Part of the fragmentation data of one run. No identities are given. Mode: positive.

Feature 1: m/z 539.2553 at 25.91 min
[107.049] 43; [131.049] 4;
[131.086] 13; [133.065] 4;
[145.065] 4; [159.080] 100;
[175.015] 25; [231.078] 11;
[283.263] 19; [284.267] 11

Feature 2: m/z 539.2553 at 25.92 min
[131.068] 3; [159.172] 38;
[175.100] 11; [231.174] 24;
[253.235] 17; [287.234] 3;
[483.353] 100; [520.875] 10;
[521.631] 52; [522.555] 35

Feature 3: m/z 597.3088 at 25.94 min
[340.325] 15; [341.289] 19;
[533.571] 13; [537.531] 18;
[539.604] 26; [540.401] 14;
[541.428] 37; [578.607] 56;
[579.577] 100; [580.615] 15

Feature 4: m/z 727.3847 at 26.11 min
[146.982] 40; [184.074] 19;
[369.182] 26; [521.416] 13;
[543.400] 100; [543.493] 16;
[544.404] 48; [557.207] 16;
[613.269] 66; [669.331] 66

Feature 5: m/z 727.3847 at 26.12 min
[364.342] 2; [543.583] 4;
[628.723] 12; [629.779] 5;
[666.874] 3; [667.622] 40;
[668.615] 22; [669.524] 100;
[708.732] 7; [709.732] 11

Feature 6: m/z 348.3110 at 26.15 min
[109.049] 2; [123.117] 3;
[136.061] 4; [154.121] 4;
[164.110] 3; [295.193] 3;
[313.711] 2; [330.282] 5;
[330.308] 4; [348.316] 100

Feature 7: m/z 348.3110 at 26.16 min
[136.181] 29; [221.262] 26;
[248.292] 45; [251.174] 41;
[264.256] 54; [276.310] 51;
[277.316] 30; [303.350] 100;
[316.376] 26; [320.658] 54

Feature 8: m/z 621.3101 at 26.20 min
[396.453] 6; [466.496] 4;
[507.564] 5; [508.601] 32;
[509.564] 10; [561.722] 5;
[563.590] 4; [565.436] 100;
[602.688] 6; [603.636] 17

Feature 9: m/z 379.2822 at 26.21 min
[193.237] 5; [257.299] 4;
[295.304] 5; [305.290] 7;
[319.355] 8; [323.314] 54;
[334.379] 25; [343.394] 8;
[361.418] 100; [362.203] 5

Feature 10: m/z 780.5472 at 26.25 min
[171.190] 68; [228.072] 8;
[431.504] 7; [487.560] 7;
[597.829] 7; [721.753] 29;
[722.729] 4; [761.911] 5;
[762.979] 25; [763.752] 100

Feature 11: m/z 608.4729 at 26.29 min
[495.558] 6; [496.581] 6;
[560.746] 1; [561.816] 2;
[589.911] 2; [590.940] 12;
[591.651] 100; [592.308] 5

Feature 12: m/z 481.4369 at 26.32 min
[359.229] 4; [363.419] 4;
[379.401] 4; [393.451] 7;
[421.446] 11; [423.498] 11;
[425.419] 12; [436.506] 7;
[463.566] 100; [464.503] 13

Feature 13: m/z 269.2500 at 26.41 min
[96.894] 12; [125.165] 13;
[126.152] 7; [137.171] 7;
[143.183] 12; [209.216] 14;
[210.209] 26; [212.154] 10;
[241.277] 9; [251.272] 100

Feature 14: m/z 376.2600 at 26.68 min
[295.365] 21; [302.292] 62;
[306.155] 26; [331.289] 48;
[332.355] 19; [334.395] 22;
[340.360] 41; [357.436] 100;
[359.378] 90; [360.412] 64

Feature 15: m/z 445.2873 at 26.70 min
[225.128] 3; [333.161] 4;
[389.224] 100; [445.287] 48

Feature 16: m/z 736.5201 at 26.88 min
[171.193] 41; [227.264] 100;
[228.098] 3; [371.357] 3;
[431.416] 3; [487.511] 4;
[623.720] 2; [654.571] 8;
[718.866] 15; [719.672] 78

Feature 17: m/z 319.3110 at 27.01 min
[149.159] 8; [151.152] 12;
[189.230] 7; [217.219] 15;
[219.224] 7; [235.252] 21;
[245.227] 11; [249.238] 8;
[273.343] 36; [301.372] 100

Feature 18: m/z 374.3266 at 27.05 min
[232.292] 3; [241.033] 3;
[255.317] 7; [290.333] 5;
[311.377] 13; [329.351] 11;
[338.394] 6; [356.371] 100;
[357.357] 66; [358.280] 11

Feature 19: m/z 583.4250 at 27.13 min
[311.389] 31; [520.615] 18;
[523.742] 19; [525.579] 29;
[526.549] 19; [527.498] 21;
[538.552] 22; [564.661] 50;
[565.644] 100; [566.595] 27

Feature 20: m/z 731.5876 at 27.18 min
[184.073] 29; [465.342] 18;
[466.349] 3; [533.404] 45;
[546.411] 3; [577.467] 22;
[618.450] 5; [619.465] 97;
[645.529] 13; [731.590] 100

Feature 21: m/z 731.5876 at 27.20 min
[466.557] 4; [533.587] 12;
[577.753] 4; [578.666] 4;
[602.525] 5; [618.709] 11;
[619.682] 100; [620.642] 10;
[645.781] 12; [713.748] 5

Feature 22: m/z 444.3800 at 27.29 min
[157.172] 7; [290.328] 6;
[318.391] 13; [342.358] 9;
[369.412] 7; [380.944] 6;
[384.469] 14; [387.446] 15;
[409.467] 13; [427.484] 100

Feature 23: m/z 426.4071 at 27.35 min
[314.347] 7; [341.419] 6;
[363.412] 18; [366.405] 27;
[367.433] 6; [369.395] 21;
[370.351] 59; [381.444] 33;
[396.477] 7; [409.449] 100

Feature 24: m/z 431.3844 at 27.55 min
[173.169] 21; [174.169] 25;
[209.215] 16; [228.259] 19;
[229.278] 20; [244.241] 100;
[245.239] 92; [387.397] 11;
[414.362] 22; [415.367] 23

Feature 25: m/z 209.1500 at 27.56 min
[125.116] 5; [147.135] 5;
[149.138] 15; [153.125] 5;
[166.163] 4; [167.146] 4;
[173.191] 63; [174.023] 5;
[181.204] 4; [191.216] 100

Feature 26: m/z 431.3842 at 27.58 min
[131.128] 4; [173.174] 23;
[173.819] 3; [228.288] 17;
[243.157] 5; [244.223] 100;
[244.956] 12; [321.158] 2;
[385.409] 2; [386.451] 5

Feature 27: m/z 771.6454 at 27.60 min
[489.487] 22; [627.393] 22;
[630.780] 36; [659.838] 92;
[711.612] 64; [713.766] 25;
[715.466] 25; [728.757] 25;
[753.721] 100; [754.664] 42

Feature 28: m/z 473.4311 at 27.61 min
[173.097] 6; [244.276] 16;
[397.409] 3; [415.451] 12;
[416.480] 6; [417.411] 76;
[418.260] 8; [437.769] 6;
[455.498] 100; [456.437] 29

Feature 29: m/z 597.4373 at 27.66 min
[509.676] 7; [512.564] 9;
[534.678] 6; [537.593] 13;
[539.606] 14; [541.545] 21;
[552.652] 7; [565.499] 6;
[579.545] 50; [580.605] 100

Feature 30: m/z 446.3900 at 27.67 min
[122.136] 18; [123.116] 39;
[149.059] 33; [176.992] 100;
[266.314] 19; [346.243] 74;
[354.744] 22; [360.030] 40;
[415.034] 19; [428.361] 30

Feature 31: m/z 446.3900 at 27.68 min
[177.207] 5; [317.356] 4;
[334.676] 6; [355.361] 9;
[390.388] 21; [400.470] 8;
[410.438] 6; [428.526] 100;
[429.381] 61; [430.272] 94

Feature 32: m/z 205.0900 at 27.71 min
[109.146] 6; [135.152] 100;
[149.184] 13; [164.019] 2

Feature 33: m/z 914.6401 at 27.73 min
[312.061] 3; [525.421] 1;
[571.612] 2; [587.582] 2;
[615.600] 2; [809.819] 1;
[853.846] 2; [896.188] 1;
[897.821] 100; [898.430] 4

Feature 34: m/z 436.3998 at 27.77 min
[268.321] 1; [289.296] 2;
[313.385] 3; [314.308] 5;
[378.452] 2; [379.451] 3;
[391.429] 100; [392.305] 3;
[418.491] 18; [419.434] 4

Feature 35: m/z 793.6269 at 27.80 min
[517.864] 9; [606.966] 12;
[608.041] 17; [608.836] 34;
[681.865] 11; [719.879] 11;
[735.818] 15; [757.837] 20;
[761.625] 13; [775.726] 100

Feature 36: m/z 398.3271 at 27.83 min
[137.142] 22; [165.210] 70;
[191.153] 100; [191.989] 31;
[267.324] 25; [275.327] 24;
[342.365] 61; [383.063] 29

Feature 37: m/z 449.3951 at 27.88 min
[109.101] 2; [225.146] 4;
[239.197] 4; [294.315] 93;
[295.319] 100; [337.271] 16;
[351.323] 10; [391.353] 4;
[404.362] 3; [449.397] 60

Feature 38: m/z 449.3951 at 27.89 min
[225.224] 9; [239.244] 5;
[305.302] 3; [327.349] 5;
[337.418] 100; [352.436] 3;
[393.349] 30; [413.508] 14;
[432.501] 12; [433.338] 4

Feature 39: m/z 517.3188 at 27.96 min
[95.085] 44; [109.101] 100;
[123.117] 76; [197.137] 40;
[251.046] 100; [313.304] 44;
[423.068] 36; [430.481] 41;
[435.306] 54; [486.057] 36

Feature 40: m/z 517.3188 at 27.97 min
[377.329] 13; [391.426] 12;
[395.363] 10; [459.529] 17;
[460.536] 12; [461.458] 31;
[476.505] 10; [498.809] 30;
[499.547] 100; [500.518] 16

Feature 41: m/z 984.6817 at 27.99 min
[199.208] 15; [227.263] 100;
[331.312] 5; [459.520] 3;
[487.408] 5; [503.512] 4;
[531.622] 4; [769.774] 3;
[967.021] 8; [967.917] 40

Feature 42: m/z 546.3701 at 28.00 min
[459.340] 58; [483.707] 12;
[486.544] 12; [487.454] 16;
[489.556] 16; [501.669] 11;
[510.606] 13; [527.592] 40;
[528.590] 83; [529.515] 100

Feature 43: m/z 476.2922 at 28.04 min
[195.236] 5; [364.417] 6;
[385.353] 6; [419.494] 4;
[420.377] 6; [440.764] 4;
[441.431] 33; [457.548] 8;
[459.505] 100; [460.396] 5

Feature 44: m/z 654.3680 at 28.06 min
[195.157] 10; [196.215] 100;
[582.395] 19; [594.633] 7;
[595.623] 7; [596.614] 5;
[635.691] 6; [636.678] 18;
[637.560] 88; [645.345] 12

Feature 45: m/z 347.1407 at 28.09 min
[123.117] 4; [165.150] 5;
[189.239] 3; [206.245] 7;
[207.245] 7; [253.242] 3;
[263.264] 3; [291.153] 100;
[292.300] 3; [329.379] 33

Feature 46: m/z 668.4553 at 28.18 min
[138.142] 100; [476.737] 36;
[567.872] 60; [568.779] 27;
[583.324] 31; [594.716] 85;
[595.640] 60; [601.490] 43;
[650.661] 76; [651.625] 29

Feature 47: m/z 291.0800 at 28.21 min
[85.095] 23; [111.146] 37;
[135.179] 33; [150.165] 25;
[197.065] 45; [203.222] 23;
[233.274] 100; [245.131] 32;
[255.307] 35; [263.222] 63

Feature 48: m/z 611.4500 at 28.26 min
[149.045] 13; [221.084] 21;
[239.095] 14; [285.010] 15;
[299.062] 17; [300.062] 16;
[309.279] 31; [355.070] 72;
[356.070] 100; [416.037] 12

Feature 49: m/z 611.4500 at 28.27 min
[355.210] 27; [356.223] 41;
[357.205] 3; [376.453] 4;
[553.652] 5; [571.160] 3;
[586.992] 7; [593.819] 13;
[594.639] 100; [595.669] 4

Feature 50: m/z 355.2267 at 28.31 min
[83.084] 2; [104.109] 2;
[115.103] 11; [116.137] 2;
[153.181] 1; [171.185] 2;
[185.111] 5; [255.313] 1;
[299.361] 100; [300.324] 4

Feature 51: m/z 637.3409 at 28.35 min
[165.031] 15; [229.099] 3;
[241.062] 7; [297.125] 12;
[353.188] 100; [393.086] 6;
[525.161] 7; [525.224] 22;
[581.285] 92; [637.344] 99

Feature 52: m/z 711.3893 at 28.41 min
[594.704] 14; [595.594] 69;
[596.648] 16; [626.054] 8;
[651.738] 8; [653.635] 100;
[654.510] 10; [692.858] 17;
[693.815] 23; [694.604] 12

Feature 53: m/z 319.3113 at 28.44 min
[97.134] 24; [135.126] 66;
[151.162] 47; [165.179] 61;
[177.199] 25; [189.163] 22;
[193.232] 55; [203.233] 32;
[217.230] 41; [245.231] 100

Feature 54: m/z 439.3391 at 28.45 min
[378.680] 9; [383.442] 100;
[392.687] 12; [407.709] 13;
[422.499] 41; [423.715] 10;
[424.688] 11

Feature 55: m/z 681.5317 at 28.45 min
[133.086] 9; [184.072] 5;
[255.119] 4; [309.281] 3;
[313.159] 3; [375.258] 3;
[376.259] 15; [411.402] 2;
[510.369] 61; [594.426] 100

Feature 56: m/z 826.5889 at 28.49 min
[571.625] 1; [641.904] 1;
[808.837] 10; [809.806] 100;
[810.806] 2

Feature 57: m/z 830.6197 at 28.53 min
[312.038] 6; [443.498] 4;
[487.560] 2; [645.838] 3;
[769.757] 2; [794.850] 2;
[812.232] 2; [813.034] 11;
[813.850] 100; [814.797] 2

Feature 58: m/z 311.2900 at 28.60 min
[95.116] 28; [121.150] 25;
[123.153] 68; [143.125] 100;
[167.198] 99; [177.223] 27;
[191.237] 51; [213.257] 30;
[255.298] 63; [265.311] 24

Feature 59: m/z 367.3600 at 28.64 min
[99.109] 39; [141.188] 53;
[149.178] 38; [311.368] 100

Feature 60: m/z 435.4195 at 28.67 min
[109.122] 7; [123.090] 5;
[151.127] 15; [165.176] 4;
[233.263] 6; [323.099] 4;
[379.383] 5; [399.483] 9;
[417.476] 100; [418.389] 6

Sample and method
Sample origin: Homo sapiens
Acquired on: LTQ Orbitrap Velos
Time: 48 h
Method: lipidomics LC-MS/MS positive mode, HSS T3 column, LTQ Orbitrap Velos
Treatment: icMERS-CoV infection
Material: primary human airway epithelial cells
Study: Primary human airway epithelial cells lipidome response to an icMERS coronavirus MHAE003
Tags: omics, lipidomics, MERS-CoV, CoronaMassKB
